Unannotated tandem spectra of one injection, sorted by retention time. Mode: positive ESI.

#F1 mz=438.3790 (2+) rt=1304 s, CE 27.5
Peak m/z | norm. int.
66.3444 | 0.19
80.9485 | 0.10
89.0603 | 0.53
133.0862 | 0.87
149.1176 | 0.11
151.0968 | 0.11
177.1125 | 0.18
195.1232 | 0.08
216.9229 | 0.10
239.1493 | 1.00

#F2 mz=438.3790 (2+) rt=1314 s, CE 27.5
Peak m/z | norm. int.
66.4220 | 0.11
80.9485 | 0.13
89.0604 | 0.66
90.9773 | 0.17
107.9674 | 0.11
133.0863 | 1.00
151.0969 | 0.11
177.1125 | 0.22
216.9236 | 0.16
239.1493 | 1.00

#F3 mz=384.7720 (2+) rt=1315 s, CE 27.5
Peak m/z | norm. int.
66.3947 | 0.09
81.0705 | 0.05
102.0919 | 1.00
123.1171 | 0.20
202.1076 | 0.08
234.1778 | 0.09
284.1861 | 0.06
384.7728 | 0.37
585.3757 | 0.28
586.3767 | 0.05

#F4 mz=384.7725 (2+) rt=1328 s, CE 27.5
Peak m/z | norm. int.
62.0608 | 0.06
66.3963 | 0.08
81.0706 | 0.07
102.0919 | 1.00
123.1172 | 0.20
202.1079 | 0.13
234.1779 | 0.08
284.1861 | 0.07
384.7726 | 0.42
585.3755 | 0.35

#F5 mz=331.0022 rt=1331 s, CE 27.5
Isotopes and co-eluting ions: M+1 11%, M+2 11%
Peak m/z | norm. int.
80.9486 | 0.07
97.0065 | 0.03
98.9847 | 1.00
116.9953 | 0.03
159.0208 | 0.03
159.0420 | 0.22
174.9926 | 0.07
176.9895 | 0.10
178.9022 | 0.05
215.0836 | 0.04

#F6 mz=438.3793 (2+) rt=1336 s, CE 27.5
Peak m/z | norm. int.
65.6016 | 0.36
80.9486 | 0.17
89.0604 | 0.60
90.9773 | 0.14
107.9671 | 0.11
133.0863 | 0.84
149.1175 | 0.11
177.1124 | 0.14
216.9229 | 0.18
239.1493 | 1.00

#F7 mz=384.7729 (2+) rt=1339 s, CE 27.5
Peak m/z | norm. int.
62.0610 | 0.07
66.3960 | 0.12
81.0707 | 0.08
102.0919 | 1.00
123.1172 | 0.13
202.1081 | 0.11
234.1780 | 0.09
384.7727 | 0.46
585.3762 | 0.27
586.3771 | 0.07

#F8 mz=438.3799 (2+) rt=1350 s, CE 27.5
Peak m/z | norm. int.
65.7206 | 0.23
65.7226 | 0.11
80.9486 | 0.15
89.0604 | 0.73
90.9773 | 0.12
107.9673 | 0.12
133.0863 | 0.87
177.1125 | 0.18
216.9231 | 0.16
239.1494 | 1.00

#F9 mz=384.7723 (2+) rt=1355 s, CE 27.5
Peak m/z | norm. int.
66.1411 | 0.12
81.0706 | 0.06
102.0919 | 1.00
123.1173 | 0.17
202.1077 | 0.10
234.1782 | 0.06
284.1868 | 0.07
384.7726 | 0.41
585.3761 | 0.31
586.3770 | 0.07

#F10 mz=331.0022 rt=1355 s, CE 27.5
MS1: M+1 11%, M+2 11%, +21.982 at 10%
Peak m/z | norm. int.
80.9486 | 0.08
98.9848 | 1.00
116.9953 | 0.02
159.0210 | 0.04
159.0420 | 0.27
174.9924 | 0.06
176.9897 | 0.13
178.9018 | 0.05
215.0836 | 0.04
216.0869 | 0.02

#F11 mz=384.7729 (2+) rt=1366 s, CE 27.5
Peak m/z | norm. int.
62.0610 | 0.08
97.0072 | 0.13
102.0919 | 1.00
123.1172 | 0.15
202.1079 | 0.09
234.1778 | 0.07
284.1856 | 0.06
384.7729 | 0.45
585.3760 | 0.29
586.3785 | 0.09

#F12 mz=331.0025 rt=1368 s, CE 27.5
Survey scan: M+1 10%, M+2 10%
Peak m/z | norm. int.
80.9486 | 0.08
97.0079 | 0.05
98.9848 | 1.00
100.9889 | 0.03
159.0420 | 0.27
174.9924 | 0.07
176.9895 | 0.14
178.9023 | 0.05
215.0836 | 0.03
237.0475 | 0.03

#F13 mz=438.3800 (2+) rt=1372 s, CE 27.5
Peak m/z | norm. int.
66.0540 | 0.21
80.9485 | 0.15
89.0604 | 0.70
90.9774 | 0.11
133.0863 | 1.00
151.0968 | 0.12
158.9644 | 0.11
177.1126 | 0.20
216.9234 | 0.17
239.1493 | 0.93

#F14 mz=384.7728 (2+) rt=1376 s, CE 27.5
Peak m/z | norm. int.
65.9254 | 0.15
102.0919 | 1.00
123.1172 | 0.17
184.1704 | 0.06
202.1077 | 0.11
234.1783 | 0.08
284.1861 | 0.10
384.7727 | 0.38
585.3758 | 0.26
586.3794 | 0.08

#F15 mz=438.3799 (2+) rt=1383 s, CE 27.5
Peak m/z | norm. int.
66.4009 | 0.14
80.9485 | 0.18
89.0604 | 0.71
107.9673 | 0.11
133.0863 | 0.94
151.0968 | 0.10
158.9644 | 0.13
177.1125 | 0.21
216.9228 | 0.14
239.1494 | 1.00

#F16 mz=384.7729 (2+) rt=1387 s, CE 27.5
Peak m/z | norm. int.
62.0609 | 0.08
65.8185 | 0.11
81.0706 | 0.07
102.0919 | 1.00
123.1173 | 0.21
202.1078 | 0.11
284.1859 | 0.10
384.7728 | 0.42
585.3759 | 0.33
586.3796 | 0.06

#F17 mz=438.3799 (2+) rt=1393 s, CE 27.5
Peak m/z | norm. int.
65.7848 | 0.26
80.9485 | 0.19
89.0604 | 0.67
90.9772 | 0.13
97.0070 | 0.10
133.0862 | 0.88
158.9645 | 0.10
177.1124 | 0.20
216.9229 | 0.19
239.1493 | 1.00

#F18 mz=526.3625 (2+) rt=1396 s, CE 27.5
Peak m/z | norm. int.
89.0604 | 0.34
102.0919 | 1.00
123.1172 | 0.12
133.0862 | 0.50
177.1125 | 0.18
327.2018 | 0.19
375.7675 | 0.16
526.3624 | 0.46
868.5553 | 0.21
869.5562 | 0.08

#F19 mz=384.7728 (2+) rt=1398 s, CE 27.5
Peak m/z | norm. int.
62.0609 | 0.06
65.9276 | 0.16
81.0707 | 0.06
102.0919 | 1.00
123.1172 | 0.21
202.1080 | 0.09
284.1862 | 0.11
384.7726 | 0.40
585.3759 | 0.28
586.3776 | 0.06

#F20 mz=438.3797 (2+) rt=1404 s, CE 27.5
Peak m/z | norm. int.
80.9486 | 0.17
89.0604 | 0.63
90.9773 | 0.17
97.0066 | 0.13
133.0863 | 0.92
149.1178 | 0.10
158.9644 | 0.10
177.1126 | 0.17
216.9231 | 0.24
239.1493 | 1.00

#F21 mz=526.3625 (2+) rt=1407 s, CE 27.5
Peak m/z | norm. int.
89.0604 | 0.31
102.0919 | 1.00
123.1172 | 0.09
133.0863 | 0.46
177.1125 | 0.14
327.2019 | 0.16
375.7675 | 0.18
526.3624 | 0.44
868.5538 | 0.20
869.5559 | 0.08

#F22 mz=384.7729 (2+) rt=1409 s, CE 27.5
Peak m/z | norm. int.
62.0609 | 0.08
65.9286 | 0.16
81.0706 | 0.05
102.0919 | 1.00
123.1172 | 0.18
128.1074 | 0.05
202.1078 | 0.10
234.1779 | 0.11
384.7727 | 0.44
585.3754 | 0.26

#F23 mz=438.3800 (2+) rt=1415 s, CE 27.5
Peak m/z | norm. int.
80.9486 | 0.18
89.0604 | 0.74
90.9771 | 0.14
97.0063 | 0.17
107.9673 | 0.09
133.0863 | 0.94
149.1175 | 0.13
177.1124 | 0.19
216.9230 | 0.15
239.1494 | 1.00

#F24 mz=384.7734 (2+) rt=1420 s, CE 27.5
Peak m/z | norm. int.
62.0609 | 0.06
81.0707 | 0.07
97.0091 | 0.06
102.0919 | 1.00
123.1173 | 0.17
202.1078 | 0.11
234.1783 | 0.08
384.7728 | 0.43
585.3763 | 0.29
586.3799 | 0.07

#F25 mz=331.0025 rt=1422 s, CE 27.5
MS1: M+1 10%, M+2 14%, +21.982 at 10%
Peak m/z | norm. int.
80.9486 | 0.09
97.0065 | 0.04
98.9848 | 1.00
116.9951 | 0.02
159.0209 | 0.03
159.0421 | 0.25
174.9924 | 0.06
176.9895 | 0.13
178.9023 | 0.04
215.0837 | 0.02

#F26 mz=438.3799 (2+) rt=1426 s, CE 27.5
Peak m/z | norm. int.
80.9486 | 0.13
89.0604 | 0.59
90.9773 | 0.10
97.0082 | 0.11
107.9673 | 0.09
133.0862 | 0.90
151.0966 | 0.09
177.1126 | 0.14
216.9232 | 0.13
239.1493 | 1.00

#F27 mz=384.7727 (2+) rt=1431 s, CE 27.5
Peak m/z | norm. int.
62.0609 | 0.08
81.0706 | 0.05
97.0071 | 0.11
102.0919 | 1.00
123.1172 | 0.18
202.1078 | 0.09
234.1783 | 0.06
384.7727 | 0.40
585.3761 | 0.24
586.3798 | 0.09

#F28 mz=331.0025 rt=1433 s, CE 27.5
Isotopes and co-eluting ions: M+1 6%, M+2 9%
Peak m/z | norm. int.
80.9486 | 0.11
97.0063 | 0.04
98.9848 | 1.00
100.9890 | 0.03
116.9952 | 0.02
159.0421 | 0.22
174.9927 | 0.06
176.9896 | 0.12
178.9023 | 0.08
215.0837 | 0.03

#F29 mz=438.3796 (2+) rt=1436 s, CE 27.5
Peak m/z | norm. int.
80.9486 | 0.15
89.0604 | 0.63
90.9772 | 0.14
97.0073 | 0.20
107.9672 | 0.10
133.0862 | 0.93
158.9641 | 0.09
177.1123 | 0.21
216.9232 | 0.14
239.1494 | 1.00

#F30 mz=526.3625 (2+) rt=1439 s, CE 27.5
Peak m/z | norm. int.
89.0604 | 0.28
102.0919 | 1.00
123.1172 | 0.16
133.0863 | 0.44
177.1126 | 0.14
202.1079 | 0.10
327.2014 | 0.16
375.7677 | 0.13
526.3624 | 0.45
868.5548 | 0.24

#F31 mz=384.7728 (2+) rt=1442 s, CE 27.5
Peak m/z | norm. int.
62.0608 | 0.05
65.8247 | 0.17
81.0706 | 0.06
102.0919 | 1.00
123.1173 | 0.16
202.1078 | 0.07
234.1778 | 0.08
284.1866 | 0.09
384.7728 | 0.46
585.3760 | 0.28

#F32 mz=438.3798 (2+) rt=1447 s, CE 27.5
Peak m/z | norm. int.
65.7899 | 0.27
80.9486 | 0.17
89.0604 | 0.63
90.9773 | 0.14
107.9671 | 0.09
133.0862 | 0.79
158.9646 | 0.09
177.1125 | 0.19
216.9229 | 0.17
239.1493 | 1.00

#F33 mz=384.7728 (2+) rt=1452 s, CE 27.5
Peak m/z | norm. int.
62.0609 | 0.08
65.9334 | 0.14
81.0705 | 0.05
102.0919 | 1.00
123.1172 | 0.20
202.1076 | 0.12
234.1781 | 0.09
284.1867 | 0.07
384.7726 | 0.36
585.3762 | 0.29

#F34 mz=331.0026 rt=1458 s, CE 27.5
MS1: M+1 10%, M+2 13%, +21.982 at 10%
Peak m/z | norm. int.
80.9486 | 0.10
98.9848 | 1.00
100.9890 | 0.03
159.0211 | 0.04
159.0420 | 0.22
174.9924 | 0.07
176.9895 | 0.12
178.9023 | 0.06
215.0837 | 0.03
237.0470 | 0.02

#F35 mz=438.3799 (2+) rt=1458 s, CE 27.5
Peak m/z | norm. int.
80.9486 | 0.19
89.0604 | 0.70
90.9773 | 0.15
97.0076 | 0.14
107.9673 | 0.12
133.0863 | 0.95
151.0968 | 0.11
177.1125 | 0.20
216.9235 | 0.18
239.1494 | 1.00

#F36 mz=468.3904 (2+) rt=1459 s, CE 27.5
Peak m/z | norm. int.
66.4077 | 0.29
80.9486 | 0.25
89.0604 | 1.00
90.9773 | 0.22
128.9538 | 0.20
133.0863 | 0.98
177.1125 | 0.36
206.8946 | 0.15
216.9232 | 0.37
283.1756 | 0.72

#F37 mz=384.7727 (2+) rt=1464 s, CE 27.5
Peak m/z | norm. int.
62.0609 | 0.07
65.9339 | 0.08
102.0919 | 1.00
123.1173 | 0.16
202.1076 | 0.11
234.1784 | 0.07
284.1859 | 0.07
384.7726 | 0.40
585.3755 | 0.25
586.3794 | 0.08

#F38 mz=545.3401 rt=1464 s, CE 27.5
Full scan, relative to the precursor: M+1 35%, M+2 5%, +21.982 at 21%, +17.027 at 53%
Peak m/z | norm. int.
90.9773 | 0.10
158.9644 | 0.10
232.9103 | 0.10
307.1098 | 0.35
363.1724 | 1.00
367.1669 | 0.07
419.2349 | 0.15
423.2302 | 0.29
433.2154 | 0.12
479.2928 | 0.08

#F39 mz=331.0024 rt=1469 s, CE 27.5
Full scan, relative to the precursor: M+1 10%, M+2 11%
Peak m/z | norm. int.
80.9486 | 0.13
90.9773 | 0.03
97.0079 | 0.03
98.9848 | 1.00
159.0420 | 0.23
174.9925 | 0.07
176.9896 | 0.13
178.9021 | 0.07
215.0837 | 0.03
237.0475 | 0.03

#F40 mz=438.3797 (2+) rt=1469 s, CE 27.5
Peak m/z | norm. int.
80.9486 | 0.15
89.0604 | 0.63
90.9774 | 0.13
97.0074 | 0.14
107.9674 | 0.12
133.0863 | 1.00
177.1124 | 0.20
195.1235 | 0.10
216.9234 | 0.15
239.1493 | 0.87

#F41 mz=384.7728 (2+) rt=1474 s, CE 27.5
Peak m/z | norm. int.
62.0610 | 0.07
66.4493 | 0.07
102.0919 | 1.00
123.1172 | 0.19
202.1078 | 0.10
234.1777 | 0.07
284.1865 | 0.07
384.7728 | 0.36
585.3757 | 0.31
586.3786 | 0.08

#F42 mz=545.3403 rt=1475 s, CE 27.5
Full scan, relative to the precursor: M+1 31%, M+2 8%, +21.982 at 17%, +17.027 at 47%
Peak m/z | norm. int.
97.0078 | 0.11
232.9104 | 0.12
251.0474 | 0.09
307.1103 | 0.34
363.1726 | 1.00
419.2355 | 0.21
423.2304 | 0.30
433.2153 | 0.12
479.2945 | 0.10
489.2772 | 0.11

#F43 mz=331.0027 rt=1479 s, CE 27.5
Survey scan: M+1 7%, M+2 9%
Peak m/z | norm. int.
80.9486 | 0.12
97.0078 | 0.03
98.9848 | 1.00
100.9890 | 0.02
159.0421 | 0.27
174.9926 | 0.07
176.9896 | 0.12
178.9023 | 0.08
215.0837 | 0.03
237.0471 | 0.02

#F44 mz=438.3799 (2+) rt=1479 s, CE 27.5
Peak m/z | norm. int.
66.4103 | 0.16
80.9486 | 0.12
89.0604 | 0.67
90.9772 | 0.11
133.0862 | 1.00
149.1177 | 0.10
151.0969 | 0.11
177.1125 | 0.15
216.9230 | 0.11
239.1493 | 0.90

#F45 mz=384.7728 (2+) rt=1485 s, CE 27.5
Peak m/z | norm. int.
62.0609 | 0.07
81.0705 | 0.06
102.0919 | 1.00
123.1172 | 0.20
202.1077 | 0.12
234.1776 | 0.08
284.1862 | 0.08
384.7727 | 0.39
585.3765 | 0.28
586.3780 | 0.08

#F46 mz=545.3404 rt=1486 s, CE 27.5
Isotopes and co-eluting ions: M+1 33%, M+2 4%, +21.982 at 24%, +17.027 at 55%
Peak m/z | norm. int.
90.9774 | 0.10
97.0070 | 0.11
158.9644 | 0.12
232.9102 | 0.11
307.1098 | 0.38
363.1726 | 1.00
419.2355 | 0.24
423.2303 | 0.33
433.2161 | 0.09
479.2939 | 0.10

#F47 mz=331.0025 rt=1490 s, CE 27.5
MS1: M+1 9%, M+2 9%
Peak m/z | norm. int.
80.9486 | 0.11
97.0055 | 0.02
98.9848 | 1.00
100.9890 | 0.03
159.0209 | 0.03
159.0420 | 0.27
174.9926 | 0.05
176.9895 | 0.11
178.9021 | 0.07
215.0837 | 0.03

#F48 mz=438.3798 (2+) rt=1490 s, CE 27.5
Peak m/z | norm. int.
65.9718 | 0.21
80.9485 | 0.16
89.0604 | 0.68
90.9773 | 0.16
133.0863 | 1.00
149.1174 | 0.13
151.0970 | 0.11
177.1126 | 0.21
216.9231 | 0.19
239.1493 | 1.00

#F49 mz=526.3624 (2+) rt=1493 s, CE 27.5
Peak m/z | norm. int.
89.0604 | 0.29
102.0919 | 1.00
123.1173 | 0.11
133.0863 | 0.46
177.1126 | 0.12
327.2020 | 0.20
334.7286 | 0.08
375.7673 | 0.15
526.3627 | 0.50
868.5534 | 0.21

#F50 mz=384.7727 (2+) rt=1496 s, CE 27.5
Peak m/z | norm. int.
62.0609 | 0.06
65.9377 | 0.17
102.0919 | 1.00
123.1172 | 0.20
202.1074 | 0.09
234.1781 | 0.06
284.1858 | 0.10
384.7727 | 0.44
585.3763 | 0.29
586.3786 | 0.06

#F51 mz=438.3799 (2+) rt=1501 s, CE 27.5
Peak m/z | norm. int.
65.9713 | 0.12
65.9733 | 0.13
80.9486 | 0.14
89.0604 | 0.64
90.9773 | 0.16
133.0863 | 0.95
151.0967 | 0.10
177.1123 | 0.16
216.9233 | 0.13
239.1493 | 1.00

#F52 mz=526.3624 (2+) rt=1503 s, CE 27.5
Peak m/z | norm. int.
89.0604 | 0.29
102.0919 | 1.00
123.1172 | 0.11
133.0862 | 0.42
177.1125 | 0.11
327.2015 | 0.14
334.7284 | 0.07
375.7673 | 0.14
526.3623 | 0.46
868.5538 | 0.23

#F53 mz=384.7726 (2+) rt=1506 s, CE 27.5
Peak m/z | norm. int.
62.0609 | 0.06
81.0707 | 0.06
102.0919 | 1.00
123.1173 | 0.21
202.1078 | 0.10
234.1786 | 0.07
284.1862 | 0.07
384.7729 | 0.44
585.3759 | 0.30
586.3792 | 0.09

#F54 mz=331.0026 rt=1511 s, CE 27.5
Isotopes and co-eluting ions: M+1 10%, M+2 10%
Peak m/z | norm. int.
80.9486 | 0.15
97.0086 | 0.03
98.9848 | 1.00
116.9951 | 0.03
159.0208 | 0.03
159.0421 | 0.25
174.9925 | 0.06
176.9897 | 0.12
178.9022 | 0.08
215.0836 | 0.03

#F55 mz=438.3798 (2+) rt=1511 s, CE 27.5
Peak m/z | norm. int.
80.9485 | 0.16
89.0604 | 0.66
90.9772 | 0.11
107.9673 | 0.12
133.0863 | 0.91
149.1175 | 0.10
158.9643 | 0.10
177.1125 | 0.17
216.9231 | 0.20
239.1495 | 1.00

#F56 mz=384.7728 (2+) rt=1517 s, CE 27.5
Peak m/z | norm. int.
62.0610 | 0.08
65.9391 | 0.15
102.0920 | 1.00
123.1173 | 0.16
202.1078 | 0.13
234.1781 | 0.08
284.1861 | 0.06
384.7729 | 0.42
585.3759 | 0.32
586.3799 | 0.06

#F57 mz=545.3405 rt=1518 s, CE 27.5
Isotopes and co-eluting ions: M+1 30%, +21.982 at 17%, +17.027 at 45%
Peak m/z | norm. int.
90.9773 | 0.10
158.9648 | 0.08
232.9109 | 0.13
251.0472 | 0.07
307.1100 | 0.28
363.1726 | 1.00
419.2355 | 0.19
423.2302 | 0.29
433.2143 | 0.08
489.2781 | 0.08

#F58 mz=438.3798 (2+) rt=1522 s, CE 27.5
Peak m/z | norm. int.
80.9487 | 0.13
89.0604 | 0.64
90.9773 | 0.13
97.0078 | 0.13
107.9673 | 0.12
133.0863 | 0.92
177.1125 | 0.17
195.1231 | 0.10
216.9229 | 0.14
239.1494 | 1.00

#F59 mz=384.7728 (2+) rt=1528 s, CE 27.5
Peak m/z | norm. int.
62.0610 | 0.07
65.9399 | 0.16
102.0920 | 1.00
123.1173 | 0.20
202.1079 | 0.10
234.1779 | 0.08
284.1867 | 0.08
384.7730 | 0.43
585.3762 | 0.32
586.3767 | 0.08

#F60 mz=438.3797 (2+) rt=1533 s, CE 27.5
Peak m/z | norm. int.
80.9486 | 0.11
89.0604 | 0.64
97.0066 | 0.12
107.9672 | 0.09
133.0862 | 1.00
151.0966 | 0.08
177.1125 | 0.15
195.1230 | 0.09
216.9231 | 0.14
239.1492 | 0.89

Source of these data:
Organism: Homo sapiens
MS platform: Thermo Q Exactive Orbitrap
Method: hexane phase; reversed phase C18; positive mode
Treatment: adipogenic differentiation cocktail
Time: day 12
Extract: hexane phase
Material: Adipocyte spheroids
Strain: TERT-hWA
Study: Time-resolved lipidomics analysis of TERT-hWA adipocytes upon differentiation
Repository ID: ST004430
